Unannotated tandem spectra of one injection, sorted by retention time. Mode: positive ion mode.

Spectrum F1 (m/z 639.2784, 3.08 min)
-----
146.0264 = 6
171.0770 = 6
191.0505 = 12
221.1286 = 11
222.0880 = 8
249.1201 = 7
318.1499 = 8
508.2029 = 6
526.1943 = 10
547.3419 = 9
569.3153 = 75
570.3127 = 22
621.2791 = 7
639.2823 = 100
-----

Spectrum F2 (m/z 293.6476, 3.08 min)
-----
89.0586 = 20
145.0164 = 34
158.1178 = 22
161.0653 = 33
163.0291 = 49
183.0769 = 18
196.0864 = 28
207.0552 = 100
218.0980 = 33
233.0712 = 54
249.1161 = 21
251.0799 = 65
271.1290 = 85
277.0966 = 46
-----

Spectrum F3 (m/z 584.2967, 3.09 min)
-----
525.2885 = 46
526.2924 = 9
527.2942 = 3
584.2971 = 100
-----

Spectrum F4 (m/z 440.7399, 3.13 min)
-----
89.0584 = 39
133.0852 = 100
166.0878 = 22
188.1055 = 30
232.1295 = 35
254.1412 = 25
340.2113 = 42
348.7193 = 38
351.1668 = 21
351.2013 = 89
359.1823 = 32
359.6891 = 25
382.1868 = 24
438.2349 = 19
-----

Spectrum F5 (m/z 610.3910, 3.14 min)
-----
87.0440 = 2
89.0595 = 28
133.0860 = 29
177.1122 = 12
221.1389 = 4
591.3593 = 49
592.3619 = 13
593.3652 = 3
608.3853 = 100
610.3896 = 7
-----

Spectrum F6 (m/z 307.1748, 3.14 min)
-----
89.0592 = 100
90.0621 = 17
131.0667 = 11
133.0853 = 58
144.0757 = 56
166.0894 = 64
168.0525 = 14
177.1129 = 42
188.1033 = 38
221.1400 = 13
227.1068 = 10
283.1819 = 16
305.1552 = 14
307.1706 = 38
-----

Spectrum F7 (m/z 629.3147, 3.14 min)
-----
149.0284 = 1
177.1101 = 1
293.1499 = 1
315.1566 = 2
315.6588 = 2
317.1642 = 1
371.1513 = 1
385.0264 = 1
519.1570 = 1
562.8329 = 1
627.3065 = 2
629.3138 = 100
-----

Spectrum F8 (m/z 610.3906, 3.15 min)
-----
87.0438 = 2
89.0596 = 19
133.0858 = 21
177.1121 = 11
221.1382 = 3
591.3586 = 44
592.3619 = 13
593.3641 = 3
608.3845 = 100
610.3907 = 7
-----

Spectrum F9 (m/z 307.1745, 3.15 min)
-----
89.0589 = 100
133.0874 = 78
134.0885 = 21
144.0777 = 71
146.0410 = 17
166.0925 = 88
173.0771 = 10
175.1028 = 11
177.1124 = 16
178.1167 = 18
188.1012 = 32
210.1180 = 27
219.0789 = 11
283.1737 = 13
-----

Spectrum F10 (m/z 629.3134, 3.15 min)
-----
315.1536 = 3
569.3134 = 10
570.3195 = 8
627.3208 = 85
629.3164 = 100
-----

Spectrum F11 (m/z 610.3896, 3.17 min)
-----
87.0438 = 3
89.0596 = 33
133.0860 = 31
134.0895 = 3
175.0967 = 2
177.1120 = 12
178.1151 = 2
221.1387 = 3
591.3583 = 47
592.3623 = 13
593.3617 = 3
608.3846 = 100
610.3894 = 7
-----

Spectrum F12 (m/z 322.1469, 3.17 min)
-----
103.0380 = 10
159.0506 = 10
160.0473 = 11
166.0904 = 9
177.0599 = 8
181.0619 = 15
183.0737 = 10
190.0703 = 9
204.0710 = 12
205.0890 = 12
227.1004 = 11
233.0715 = 8
254.1423 = 8
322.1499 = 100
-----

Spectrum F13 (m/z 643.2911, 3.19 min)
-----
525.2883 = 6
583.2936 = 21
584.2961 = 3
641.2993 = 100
-----

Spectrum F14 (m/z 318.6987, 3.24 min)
-----
80.0538 = 17
89.0588 = 97
102.0670 = 29
111.0714 = 15
124.0802 = 14
133.0859 = 100
142.0927 = 8
146.0951 = 21
155.0999 = 45
168.1065 = 7
177.1117 = 50
221.1419 = 5
283.1750 = 6
317.1878 = 8
-----

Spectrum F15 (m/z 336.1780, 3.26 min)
-----
89.0597 = 100
124.0834 = 20
133.0891 = 42
166.0919 = 35
173.0785 = 43
174.0722 = 42
177.1156 = 38
182.0814 = 30
199.1246 = 36
232.1215 = 25
237.1053 = 19
251.0832 = 28
310.0575 = 29
315.1579 = 28
-----

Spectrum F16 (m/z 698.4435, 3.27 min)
-----
87.0436 = 5
89.0596 = 27
133.0862 = 31
134.0892 = 2
177.1122 = 11
221.1372 = 3
679.4104 = 27
680.4160 = 9
696.4391 = 100
698.4446 = 11
-----

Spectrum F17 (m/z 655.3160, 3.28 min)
-----
133.0829 = 9
178.1135 = 9
353.2144 = 4
441.2605 = 4
527.3151 = 4
584.2990 = 4
597.3077 = 17
622.0254 = 5
635.3816 = 9
636.3718 = 7
636.4120 = 4
652.4120 = 35
653.4169 = 13
655.3174 = 100
-----

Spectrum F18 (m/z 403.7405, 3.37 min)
-----
89.0591 = 100
133.0860 = 79
144.0769 = 41
155.0998 = 13
166.0907 = 57
177.1110 = 32
188.1044 = 53
210.1187 = 31
221.1387 = 20
232.1311 = 19
254.1436 = 10
276.1567 = 10
395.2274 = 59
395.7262 = 10
-----

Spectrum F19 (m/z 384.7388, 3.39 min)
-----
80.0559 = 19
83.0503 = 9
87.0460 = 6
89.0595 = 100
102.0672 = 22
111.0728 = 5
124.0811 = 22
133.0859 = 90
134.0871 = 7
146.0951 = 17
155.1001 = 31
168.1086 = 7
177.1119 = 37
199.1251 = 11
-----

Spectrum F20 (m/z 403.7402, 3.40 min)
-----
89.0587 = 100
103.0751 = 18
133.0842 = 56
144.0704 = 16
151.0660 = 19
166.0914 = 82
177.1144 = 40
188.1025 = 57
210.1172 = 45
221.1360 = 18
232.1272 = 50
254.1418 = 15
395.2266 = 48
395.7316 = 28
-----

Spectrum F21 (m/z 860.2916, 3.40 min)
-----
143.0812 = 100
160.0423 = 16
259.0732 = 7
274.1249 = 11
333.0896 = 20
350.1147 = 7
377.1452 = 11
521.1930 = 21
522.1863 = 8
539.1530 = 8
680.2214 = 27
681.2278 = 7
698.2244 = 12
842.2670 = 9
-----

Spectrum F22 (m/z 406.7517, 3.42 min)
-----
80.0544 = 18
87.0455 = 11
89.0592 = 93
102.0680 = 18
111.0734 = 8
124.0812 = 18
133.0859 = 100
134.0906 = 6
146.0943 = 12
155.1004 = 36
177.1120 = 67
199.1246 = 14
221.1397 = 18
243.1539 = 6
-----

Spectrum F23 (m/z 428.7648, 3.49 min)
-----
80.0541 = 12
89.0591 = 85
102.0667 = 9
103.0367 = 7
117.0904 = 9
124.0819 = 12
133.0859 = 100
146.0944 = 9
155.0990 = 23
177.1099 = 56
199.1264 = 7
221.1363 = 11
243.1487 = 10
309.1974 = 9
-----

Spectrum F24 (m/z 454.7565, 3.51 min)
-----
89.0604 = 13
90.0612 = 12
103.0402 = 18
133.0845 = 46
166.0917 = 17
173.0816 = 15
177.1126 = 14
180.1024 = 18
195.0950 = 11
217.1058 = 10
303.1669 = 13
446.2456 = 16
446.7445 = 11
453.1744 = 100
-----

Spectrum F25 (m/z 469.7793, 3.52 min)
-----
89.0599 = 100
133.0860 = 82
144.0746 = 22
166.0898 = 34
177.1117 = 45
188.1050 = 26
210.1152 = 36
221.1420 = 15
232.1302 = 19
254.1477 = 19
298.1661 = 16
458.7881 = 22
461.2631 = 38
461.7704 = 34
-----

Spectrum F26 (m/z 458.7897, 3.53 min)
-----
89.0596 = 100
102.0662 = 14
133.0860 = 82
144.0775 = 11
155.0993 = 18
166.0896 = 14
177.1124 = 63
188.1045 = 12
199.1252 = 33
210.1168 = 20
221.1390 = 42
265.1633 = 13
450.2714 = 12
457.2307 = 31
-----

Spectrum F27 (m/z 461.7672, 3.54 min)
-----
89.0600 = 100
102.0666 = 14
103.0407 = 12
133.0871 = 95
134.0895 = 14
144.0767 = 33
166.0910 = 33
175.1015 = 15
177.1110 = 31
188.1054 = 29
210.1121 = 11
221.1386 = 21
320.1927 = 12
451.2763 = 10
-----

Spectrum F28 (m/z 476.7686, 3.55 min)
-----
89.0584 = 100
133.0882 = 55
168.0548 = 29
168.1069 = 27
177.1121 = 80
188.1081 = 30
199.1276 = 35
239.1188 = 38
249.1174 = 29
276.1622 = 41
468.2569 = 35
468.7537 = 26
474.2657 = 27
475.2127 = 27
-----

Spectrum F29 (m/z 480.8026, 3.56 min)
-----
89.0599 = 100
131.0689 = 10
133.0861 = 95
144.0741 = 22
155.0991 = 15
166.0906 = 16
177.1117 = 62
188.1053 = 33
199.1265 = 31
210.1154 = 17
221.1375 = 36
232.1350 = 12
265.1639 = 11
479.2475 = 42
-----

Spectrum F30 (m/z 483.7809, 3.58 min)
-----
87.0426 = 23
89.0599 = 100
133.0858 = 92
134.0879 = 18
144.0770 = 34
166.0894 = 43
177.1124 = 54
188.0996 = 32
210.1202 = 16
221.1427 = 31
243.1564 = 32
305.2087 = 14
481.2572 = 31
482.2573 = 13
-----

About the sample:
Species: Homo sapiens
Instrument: maXis impact HD
Preparation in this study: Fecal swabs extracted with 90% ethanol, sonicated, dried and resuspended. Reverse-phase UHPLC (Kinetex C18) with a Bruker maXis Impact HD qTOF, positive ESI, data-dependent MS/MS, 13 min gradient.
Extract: 90% ethanol-water
Method: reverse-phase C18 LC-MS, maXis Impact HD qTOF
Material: stool (fecal swab)
Study: American Gut Phase 1 - Metabolomics
